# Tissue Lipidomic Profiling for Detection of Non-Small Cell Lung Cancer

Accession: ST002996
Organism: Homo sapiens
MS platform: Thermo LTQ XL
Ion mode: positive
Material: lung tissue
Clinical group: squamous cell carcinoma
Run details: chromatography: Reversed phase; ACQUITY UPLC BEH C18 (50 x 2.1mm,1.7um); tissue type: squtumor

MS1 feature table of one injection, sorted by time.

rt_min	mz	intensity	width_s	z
0.45	198.1237	1.1e6	26	-
0.48	182.0811	7.0e6	14	-
0.48	232.1542	5.4e6	16	1
0.48	191.0402	3.2e6	10	-
0.48	192.0242	3.1e6	10	-
0.48	291.0697	3.0e6	10	-
0.48	713.3356	2.2e6	9	-
0.48	801.3868	2.0e6	9	-
0.48	148.0038	1.9e6	10	-
0.48	282.1699	1.5e6	14	-
0.48	106.0502	1.4e6	14	-
0.48	845.4118	1.1e6	10	-
0.48	276.0008	1.1e6	9	-
0.48	889.4394	1.0e6	7	-
0.48	160.0345	9.2e5	9	-
0.48	129.0659	8.3e5	17	-
0.48	226.0450	7.9e5	7	-
0.48	306.0809	7.8e5	9	-
0.48	299.2441	6.5e5	14	-
0.50	497.2357	7.8e6	9	1
0.50	358.2009	7.6e6	14	1
0.50	169.9857	7.0e6	9	-
0.50	190.0124	6.6e6	9	-
0.50	245.9540	6.4e6	9	-
0.50	207.0142	6.2e6	10	-
0.50	207.9982	5.8e6	9	-
0.50	148.1119	5.7e6	12	-
0.50	541.2618	5.6e6	9	1
0.50	174.9379	5.6e6	9	-
0.50	131.1180	5.5e6	7	-
0.50	158.9640	5.1e6	7	-
0.50	321.1995	4.8e6	9	-
0.50	217.1658	4.6e6	19	-
0.50	226.0239	4.6e6	8	-
0.50	222.9881	4.3e6	10	-
0.50	166.1226	4.1e6	14	-
0.50	212.9574	4.0e6	8	-
0.50	229.9801	4.0e6	9	-
0.50	196.9835	3.5e6	10	-
0.50	585.2881	3.4e6	9	-
